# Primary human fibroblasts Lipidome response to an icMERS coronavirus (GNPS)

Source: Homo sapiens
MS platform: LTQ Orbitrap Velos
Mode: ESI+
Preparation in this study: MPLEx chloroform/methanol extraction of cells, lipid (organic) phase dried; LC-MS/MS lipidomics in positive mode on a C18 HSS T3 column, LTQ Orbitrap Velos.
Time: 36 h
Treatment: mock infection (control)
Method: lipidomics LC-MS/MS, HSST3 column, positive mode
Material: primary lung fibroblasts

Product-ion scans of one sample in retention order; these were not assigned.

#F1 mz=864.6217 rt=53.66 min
# mass|rel. int.
733.6771|100
540.6132|21
732.7017|21
679.6919|8
734.3691|3
702.7559|2
832.8120|2
598.6240|2
846.8069|2

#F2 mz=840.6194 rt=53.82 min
# mass|rel. int.
184.0726|100
655.5538|22
657.3885|13
227.1998|9
95.0855|5
309.2780|4
121.1004|4
146.9808|4
235.0845|4
310.2804|3
185.0761|3
159.1147|3
681.4898|3
523.4601|3
123.1173|3
565.6376|3
101.9254|2
544.6901|2
575.5330|2
227.2567|2
439.8918|2
109.1014|2
481.8178|2
589.8454|2
588.4174|2
252.9851|2
109.0507|2
113.1419|2

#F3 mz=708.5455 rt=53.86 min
# mass|rel. int.
184.0728|100
185.0763|26
186.0770|13
309.2778|3
124.9994|2

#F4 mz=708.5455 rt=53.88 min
# mass|rel. int.
184.0210|100
184.9909|24
423.3426|17
309.2665|7
368.3403|7
185.9957|6
424.3637|4
340.3528|3

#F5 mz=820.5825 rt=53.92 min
# mass|rel. int.
184.0821|100
761.6121|28
628.6866|15
508.5089|3
802.9510|3
637.6954|3

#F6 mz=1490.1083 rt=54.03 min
# mass|rel. int.
758.7168|100
732.6927|94
757.7295|15
746.7141|14
772.7438|13
733.6777|12
756.7167|10
941.8013|6
1431.3403|6
915.7521|4
734.6593|4
771.7762|2
747.7343|2

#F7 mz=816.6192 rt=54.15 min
# mass|rel. int.
631.6885|100
630.7322|19
757.7145|16
629.6895|14
184.0672|8
798.7963|5
799.8357|4
675.6475|4
633.6490|3
758.7660|2
632.8173|2

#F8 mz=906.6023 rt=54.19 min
# mass|rel. int.
651.7378|100
888.8729|30
429.2116|29
650.7245|23
889.9700|16
355.1763|13
848.8652|12
846.6847|9
649.8976|9
830.9098|9
890.6793|8
848.0863|7
874.8578|7
888.0547|7
605.7850|6
309.2998|6
822.7200|6
337.3523|5
870.8291|5
221.1487|5
724.8158|5
637.8107|5
256.2237|5
311.3381|4
591.6368|4
897.3805|4
640.6521|4
871.8103|4

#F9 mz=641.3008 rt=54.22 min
# mass|rel. int.
624.2605|100
267.2939|54
340.0631|21
368.4316|9
622.9246|7
249.2826|3

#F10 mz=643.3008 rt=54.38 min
# mass|rel. int.
626.3849|100
267.2792|39
625.6953|27
268.2925|14
342.0370|11
624.6271|6
340.1264|5
341.1840|4

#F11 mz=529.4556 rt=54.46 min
# mass|rel. int.
511.5540|100
473.3645|35
512.5182|27
220.1943|21
483.6563|13
328.4074|13
221.2464|10
459.3802|10
493.6530|9
471.5745|8
202.1720|7
219.1534|7
217.2271|7
118.1598|7
205.2200|6
305.3261|6
235.2585|6
403.4330|6
440.5278|6
411.4298|5
485.5887|5
494.6621|5
204.2365|5
189.1878|5
470.5768|4
389.2760|4
160.9267|4
335.3241|4

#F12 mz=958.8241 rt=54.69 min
# mass|rel. int.
772.7178|100
940.9445|67
941.9044|47
926.7614|37
773.7762|35
950.4836|19
390.2949|17
922.8293|16
827.7886|16
355.0984|14
898.9039|14
830.6763|13
884.4174|12
605.5543|12
653.6928|12
574.5000|12
900.7972|12
845.9143|11
331.2158|10
533.4437|10
757.6560|10
604.6503|10
309.3029|10
877.9896|9
610.1549|8
404.2899|8
536.3721|8
929.1071|8

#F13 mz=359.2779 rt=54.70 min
# mass|rel. int.
134.9274|100
247.1523|66
341.3636|41
342.1315|25
89.0313|17
267.2748|17
289.2767|16
199.1141|15
185.1755|13
275.3467|13
191.1766|13
96.8833|12
225.1451|12
271.1827|10
197.2113|10
107.1104|9
119.1524|8
249.2114|8
234.1666|8
133.1001|7
277.2144|7
117.0379|6
177.1578|6
224.1802|6
301.3301|5
129.1626|5
163.1986|5
201.2260|5

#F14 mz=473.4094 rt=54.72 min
# mass|rel. int.
361.3437|100
360.4015|79
132.1416|41
135.0281|34
359.2797|22
417.3727|18
248.1574|17
247.2507|15
249.1856|14
136.0471|13
137.0562|11
454.4613|4
202.2070|3
351.3582|2
177.1082|2
89.0530|2

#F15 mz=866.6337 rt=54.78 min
# mass|rel. int.
681.6853|100
735.7266|46
808.7189|34
848.9158|20
734.7665|19
611.7335|13
725.5797|8
807.7474|8
721.7092|8
184.0582|7
683.5801|7
849.8535|7
806.7944|6
733.7988|5
625.7799|5
599.5167|4
483.5090|4
830.9227|4
610.6182|3
233.0711|3
781.7485|3
769.0175|3
834.8020|3
682.5533|3
591.6867|2
600.8323|2
455.7032|2
810.1074|2

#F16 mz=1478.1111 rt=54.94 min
# mass|rel. int.
758.6542|100
720.6228|97
772.6997|14
734.7625|14
746.7478|11
732.6442|9
941.7733|6
1419.3298|6
903.7111|5
759.6880|3
805.8978|2
721.4893|2

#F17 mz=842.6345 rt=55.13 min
# mass|rel. int.
657.7242|100
783.6493|18
656.7252|17
655.6962|12
824.8922|6
184.1072|5
784.7150|3
783.0264|3
659.6594|2

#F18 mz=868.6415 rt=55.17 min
# mass|rel. int.
184.0728|100
246.0884|81
233.0678|41
368.3842|11
148.1118|8
636.5165|5
212.7894|5
106.8798|5
800.2287|5
719.5186|5
265.0797|5
561.2598|5
449.3788|5
156.0950|5
409.6575|4
392.0503|4
111.0766|4

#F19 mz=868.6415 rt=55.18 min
# mass|rel. int.
850.8120|100
683.7588|85
613.6711|66
810.7795|60
809.6958|55
836.7994|41
246.1618|39
851.7335|35
808.7271|23
233.1411|18
756.7916|18
685.6522|16
682.7750|15
184.0966|14
557.6381|13
627.7013|11
595.4506|11
812.7329|11
584.1286|10
727.8000|10
681.8007|9
766.7476|9
805.8999|9
787.9377|8
726.5486|8
584.8006|8
655.8745|8
484.5830|8

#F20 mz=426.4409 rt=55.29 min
# mass|rel. int.
409.4789|100
259.2434|60
300.3120|31
391.7024|12
348.2617|8
417.8588|8
410.4519|7
390.4227|7
392.8611|7
369.4327|7
326.3773|6
169.9914|6
368.2526|6
314.3888|5
242.2708|5
213.1906|5
365.4474|5
301.0037|5
139.1628|4
334.1005|4
266.1306|4
327.6805|4
155.1317|4
234.2160|4
372.4434|3
296.3256|3
378.6985|3
342.7281|3

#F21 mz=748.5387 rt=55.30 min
# mass|rel. int.
184.0728|100
185.0764|24
186.0771|10
359.2575|2

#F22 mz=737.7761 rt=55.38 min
# mass|rel. int.
184.0727|100
369.3909|50
368.3871|26
370.3943|23
185.0764|16
186.0770|12
162.9556|5
388.2892|4
387.2906|3
187.0800|2

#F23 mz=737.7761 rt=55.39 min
# mass|rel. int.
369.4382|100
370.4249|52
368.4495|52
371.1025|4
719.7428|4
184.0533|3
613.6404|3
596.6902|2
350.2702|2

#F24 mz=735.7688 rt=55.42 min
# mass|rel. int.
368.3876|100
369.3907|95
184.0726|42
185.0772|7
186.0771|6
387.2828|2
652.4767|2

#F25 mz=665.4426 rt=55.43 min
# mass|rel. int.
184.0728|100
665.4335|26
553.2812|18
309.2764|16
185.0764|15
497.2716|15
496.2789|13
106.8814|9
368.3858|7
374.8145|7
480.9414|7
285.8464|7
381.2769|7
218.1167|6
299.9684|6
132.0912|6
170.0889|6
307.9705|6

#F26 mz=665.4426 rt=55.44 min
# mass|rel. int.
609.5002|100
647.6685|86
608.4899|46
648.6183|34
646.6931|26
607.6968|21
630.7913|18
184.0860|18
605.7913|11
553.5086|11
606.7352|10
630.1065|10
371.1391|6
309.3841|6
633.7236|6
524.6398|6
552.3956|5
395.3084|5
549.5701|4
436.8439|4
656.9969|4
342.2481|4
459.5093|4
604.7185|3
619.7527|3
515.5311|3
227.2023|3
603.5723|3

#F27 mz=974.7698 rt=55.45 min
# mass|rel. int.
495.2638|100
551.3262|50
439.2022|43
607.3878|8
368.3866|7
309.2775|6
383.1393|5
281.2462|5
310.2822|3
282.2478|3
372.2032|3
184.0732|2

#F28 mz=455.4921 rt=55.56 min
# mass|rel. int.
395.4830|100
437.4450|20
420.4940|19
399.3953|10
187.1251|8
397.3620|6
396.2910|5
218.1303|4
400.2676|2
413.6767|2
203.1708|2
402.3798|2
201.2184|2

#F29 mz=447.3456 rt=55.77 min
# mass|rel. int.
289.1137|100
141.0629|60
307.1820|26
99.1046|11
85.0939|10
429.4333|8
431.1330|6
149.0064|4
428.4799|4

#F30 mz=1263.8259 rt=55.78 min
# mass|rel. int.
1246.1760|100
794.8041|43
657.5009|33
957.1122|28
1204.7706|28
793.8634|24
666.5078|22
615.2087|21
426.4639|20
648.8508|19
1001.5557|19
716.4196|19
891.1360|17
972.8629|16
808.8295|15
1228.4755|14
967.3763|12
948.3947|12
393.2833|12
1253.2891|12
1046.9360|12
923.8000|11
856.4971|11
258.2153|11
1147.9823|11
438.1172|10
852.8549|9
972.0437|9

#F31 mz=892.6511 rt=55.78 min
# mass|rel. int.
184.0725|100
227.1994|18
709.4128|13
283.2595|11
255.2302|9
185.0763|8
256.2453|6
103.0386|5
297.2893|5
230.9339|5
420.9647|5
118.9033|5
332.2317|4
120.1110|4
169.1510|4
332.1960|4
152.1948|4
247.1330|4
207.9846|4

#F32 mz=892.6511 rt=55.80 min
# mass|rel. int.
874.7827|100
707.7008|84
761.8033|75
747.6838|57
834.8446|38
760.7672|29
833.7333|22
860.8025|20
875.8104|20
637.7377|18
857.8572|15
746.7754|13
568.7855|13
550.7349|12
759.7410|9
625.6906|8
775.8387|7
832.6990|7
771.7859|6
651.5640|6
549.8566|6
709.5525|5
606.7002|5
730.7804|5
846.6736|5
506.5140|4
816.7717|4
770.7457|4

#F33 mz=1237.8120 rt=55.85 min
# mass|rel. int.
1220.0132|100
843.4646|41
928.7688|40
605.8123|37
930.8087|33
784.8027|25
930.0833|24
975.7472|23
603.5129|23
950.7380|22
1164.1270|22
1064.0398|22
526.5759|22
946.8091|22
631.5450|21
1221.2888|21
896.3438|21
1003.4580|21
788.5540|21
955.6604|20
613.5106|19
587.8691|18
568.0878|17
1120.2622|17
540.4647|15
710.8037|15
510.1786|15
669.6538|13

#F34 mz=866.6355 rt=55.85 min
# mass|rel. int.
184.0726|100
158.1171|15
479.3302|14
681.5796|14
480.3319|10
95.0849|9
159.1209|8
246.0890|8
478.3301|6
506.3542|6
307.2607|5
279.2686|5
166.0695|4
256.8033|4
504.3476|4
862.4657|4
567.5489|4
595.5121|4
689.7705|4
205.7891|4
836.0245|4
317.1552|4
371.1212|4
181.1557|3
579.8578|3
337.1360|3
152.9532|3
97.1003|3

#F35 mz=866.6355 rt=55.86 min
# mass|rel. int.
681.6854|100
611.6119|59
848.7683|25
610.6713|18
479.4639|15
808.7566|15
749.7726|11
735.6860|11
725.7262|11
834.7197|9
506.4836|8
480.3904|8
609.6193|8
478.4543|7
505.4816|7
806.8496|5
504.5140|4
849.6631|4
680.6899|3
683.2816|3
184.0931|3
807.8285|3
626.4744|3
734.7483|3
768.7340|2
781.6108|2
584.4083|2
748.8057|2

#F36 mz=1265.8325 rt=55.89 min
# mass|rel. int.
309.2647|100
310.3166|81
1265.8364|27
1248.0323|26
441.5040|21
1249.0194|19
796.8845|11
682.8333|10
1154.0322|10
1108.2794|10
311.3507|9
806.5939|9
991.0947|9
897.9230|8
570.9751|8
1091.8484|8
613.7515|8
758.7908|8
1204.2633|7
690.4856|7
548.6613|7
956.8115|7
701.7119|7
692.7368|7
1116.7576|6
576.5475|6
563.6670|6
942.7034|6

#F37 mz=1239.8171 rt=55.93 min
# mass|rel. int.
1222.0447|100
747.4163|31
913.1254|24
309.2843|23
931.9113|23
1001.9728|22
1208.1464|21
828.9403|20
1140.2588|20
1082.0256|19
619.4608|16
948.8054|16
920.0823|16
1190.1134|16
1150.2262|15
940.0399|15
671.6357|14
630.9197|14
338.1910|14
1051.8083|13
538.4580|12
1098.9026|12
1136.3046|11
601.6775|11
1223.2346|10
283.3518|10
815.9813|10
1061.1021|8

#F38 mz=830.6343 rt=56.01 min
# mass|rel. int.
647.4994|100
146.9814|58
184.0728|35
625.5175|16
771.4910|13
246.0882|11
247.0919|5
341.3038|4
487.2232|3
339.2889|2

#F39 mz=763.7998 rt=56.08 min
# mass|rel. int.
382.4034|100
184.0728|93
185.0765|14
186.0771|5
578.5207|4
623.5007|3
388.2904|2
387.2884|2

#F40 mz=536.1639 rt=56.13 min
# mass|rel. int.
299.0611|100
281.0506|60
149.0445|52
415.0358|48
344.9756|21
359.0279|16
167.0551|15
223.0630|11
221.0838|11
341.0172|9
239.0943|7
326.9647|5
225.0424|4
147.0653|3
503.1065|3
355.0687|2

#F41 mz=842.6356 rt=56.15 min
# mass|rel. int.
184.0728|100
227.1993|18
659.4955|11
657.5768|10
283.2631|8
255.2327|8
207.0533|7
281.2450|6
228.2039|6
824.4935|5
235.0813|4
248.9832|4
624.6230|4
471.4933|4
111.0457|4
229.8507|4
254.7392|4
216.0040|3
394.3896|3
106.9241|3
109.8822|3
582.3199|3

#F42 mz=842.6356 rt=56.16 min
# mass|rel. int.
657.7155|100
701.6833|65
783.5720|15
656.8247|11
784.7714|9
824.8831|7
655.7601|7
227.2419|5
810.7904|5
576.6391|4
255.2136|3
744.7584|3
658.7511|3
184.0700|3
283.3074|2
825.7163|2

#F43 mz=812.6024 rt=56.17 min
# mass|rel. int.
184.0490|100
184.9949|28
753.6113|17
627.6320|16
186.0225|9
725.6310|8
605.6631|6
207.9549|6
714.7424|4

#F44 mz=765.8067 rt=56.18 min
# mass|rel. int.
383.4295|100
184.0277|75
384.4314|54
382.4166|53
624.6580|37
586.7554|14
625.6160|11
667.5846|11
526.3997|10
580.6967|8
264.2662|8
722.6971|6
604.7996|6
747.8678|4
623.6143|3
184.8771|2
668.6594|2
707.6583|2
588.7790|2

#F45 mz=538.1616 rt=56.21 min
# mass|rel. int.
417.0338|100
301.0581|97
299.0609|84
149.0445|63
283.0476|55
281.0505|54
300.0615|39
505.1044|27
282.0508|22
361.0254|21
167.0549|18
151.0411|17
416.0354|17
346.9733|15
415.0351|13
223.0644|13
221.0835|12
343.0146|10
359.0279|8
150.0431|8
239.0936|7
225.0580|6
344.9751|6
360.0286|6
169.0514|5
147.0650|4
345.9759|4
341.0159|4

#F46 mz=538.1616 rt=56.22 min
# mass|rel. int.
521.1640|100
505.1988|35
283.0948|11
281.0701|7
282.0785|4
519.9537|3
521.8546|3
504.3644|2

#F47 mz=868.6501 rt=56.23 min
# mass|rel. int.
307.3354|100
683.7177|85
850.7186|53
809.7212|53
810.8754|52
613.7399|47
808.7627|43
727.8062|27
851.8834|24
262.1440|22
612.7455|21
627.7513|21
819.8530|15
736.8102|12
682.7520|11
836.5383|10
737.8436|10
611.5225|10
681.7959|9
246.1876|9
833.0229|9
603.7180|7
599.7061|7
361.2206|7
184.1234|7
685.7280|7
308.2604|6
508.4451|6

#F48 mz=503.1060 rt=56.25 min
# mass|rel. int.
149.0445|100
299.0610|77
344.9754|50
281.0505|47
167.0550|29
415.0354|22
221.0836|18
359.0278|17
326.9648|12
239.0941|10
341.0172|9
147.0653|5
233.1164|3
399.0045|2
225.0420|2
264.2674|2

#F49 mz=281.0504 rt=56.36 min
# mass|rel. int.
263.2276|100
207.2215|47
206.1595|40
264.1178|16
245.3101|16
168.2089|14
205.1496|14
150.1250|12
221.2805|11
181.2197|9
266.1328|8
194.2472|7
235.2854|6
239.1364|6
237.3012|6
246.3004|5
180.2295|4
155.1945|4
266.8850|4
166.2028|4
271.9040|4
167.0393|4
69.0176|3
244.2444|3
141.1419|3
151.1688|3
182.0108|3
161.0579|3

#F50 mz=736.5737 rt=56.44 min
# mass|rel. int.
184.0727|100
185.0762|25
186.0769|11
124.9994|2

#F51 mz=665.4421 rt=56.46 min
# mass|rel. int.
609.5547|100
647.7589|49
646.7906|33
630.7126|24
309.2927|23
608.6287|21
648.7361|19
607.7117|16
184.1299|10
629.8610|10
535.7886|9
553.5768|8
633.7601|7
283.2689|6
606.7410|5
604.9914|4
536.6428|4
601.7147|4
555.6957|4
591.6415|3
534.6725|3
589.6299|3
649.7632|3
619.8123|3
281.3239|3
636.6180|2
524.6251|2
605.8318|2
